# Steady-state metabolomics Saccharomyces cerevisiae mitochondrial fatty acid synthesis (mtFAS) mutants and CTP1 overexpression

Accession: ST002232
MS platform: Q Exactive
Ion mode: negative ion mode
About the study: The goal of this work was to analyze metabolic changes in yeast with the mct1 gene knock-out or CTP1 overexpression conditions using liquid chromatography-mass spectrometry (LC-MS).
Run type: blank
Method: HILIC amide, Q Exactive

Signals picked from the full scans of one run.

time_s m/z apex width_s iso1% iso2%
356 112.986 6.1e6 1 - -
356 198.079 4.7e6 5 12 -
356 186.079 6.5e6 5 10 -
356 109.041 5.9e6 6 - -
356 83.025 1.7e7 3 - -
356 92.026 6.0e6 3 5 -
357 95.917 8.4e6 3 - -
358 112.986 8.2e6 1 - -
358 83.025 1.6e7 1 - -
358 110.036 5.6e6 2 - -
358 106.043 1.4e7 1 - -
359 153.993 2.1e7 1 4 -
359 174.983 6.3e6 1 - -
360 106.041 3.3e8 1 - -
360 107.037 3.8e7 2 4 -
360 83.025 2.2e7 1 - -
360 145.052 2.0e7 1 - -
360 110.036 5.6e6 2 - -
361 181.930 7.7e6 3 3 -
361 114.937 5.0e6 2 - -
361 194.974 3.9e6 4 7 -
362 90.010 8.7e6 1 - -
363 95.917 2.0e7 2 - -
363 112.986 1.2e7 1 - -
364 153.992 1.0e7 1 - -
364 181.930 1.2e7 2 - -
365 120.057 7.3e6 1 - -
365 132.057 5.5e6 1 - -
365 106.041 2.2e8 1 5 1
365 107.037 3.3e7 1 4 15
365 131.037 1.7e7 1 7 -
365 83.025 1.7e7 1 - -
365 145.052 1.6e7 1 8 -
365 118.041 8.9e6 1 6 4
365 90.010 7.1e6 1 4 5
365 172.063 5.9e6 1 10 -
365 134.036 5.2e6 1 - -
365 93.010 5.1e6 6 - -
365 92.026 4.5e6 1 5 -
365 122.036 4.0e6 1 - -
366 112.986 6.0e6 1 - -
366 106.041 2.7e8 2 - -
366 114.937 6.1e6 1 - -
367 131.037 1.9e7 3 8 -
367 121.052 8.4e6 4 7 -
367 130.041 7.9e6 8 - -
367 157.052 7.7e6 5 - -
367 133.052 4.1e6 9 - -
367 171.068 3.7e6 9 11 -
367 90.010 8.3e6 2 6 -
367 146.036 3.6e6 3 7 -
368 107.037 3.4e7 3 5 -
368 145.052 1.9e7 3 6 -
368 110.036 5.3e6 3 - -
368 112.986 6.8e6 1 - -
369 181.930 1.2e7 2 - -
371 112.986 8.8e6 1 3 -
373 153.992 2.3e7 2 4 -
373 174.983 6.5e6 2 - -
373 112.986 1.1e7 2 - -
374 181.930 1.3e7 1 - -
375 181.930 1.2e7 2 - -
376 106.041 1.8e8 1 4 -
376 83.025 1.3e7 1 - -
376 112.986 1.5e7 2 2 -
376 116.929 9.9e6 2 - -
376 248.960 5.0e6 1 - -
376 410.205 3.6e6 1 19 -
377 153.992 1.5e7 2 - -
377 174.983 3.7e6 2 - -
377 106.041 3.7e8 1 - -
378 95.917 8.2e6 3 - -
379 107.037 3.9e7 1 1 -
379 145.052 2.9e7 1 7 -
379 131.037 2.7e7 1 6 -
379 83.025 2.3e7 1 - -
379 107.045 2.1e7 1 - -
379 130.041 2.0e7 1 - -
379 121.052 1.9e7 1 5 -
379 118.041 1.8e7 1 7 -
379 172.063 9.8e6 1 9 -
379 90.010 8.5e6 1 - -
379 92.026 7.5e6 3 - -
379 122.036 6.3e6 1 - -
379 116.026 6.0e6 1 - -
379 146.036 4.5e6 1 - -
379 89.015 3.8e6 1 5 -
379 155.037 3.6e6 1 - -
380 153.992 2.0e7 2 4 -
380 174.983 4.1e6 2 - -
380 106.041 3.6e8 2 - -
380 159.068 7.6e6 2 - -
380 186.079 6.2e6 2 13 -
380 163.063 6.0e6 2 10 -
380 144.057 4.1e6 2 - -
380 191.058 3.7e6 3 - -
381 120.057 1.3e7 2 - -
381 157.052 1.3e7 2 9 -
381 110.036 1.3e7 2 - -
381 132.057 1.2e7 2 - -
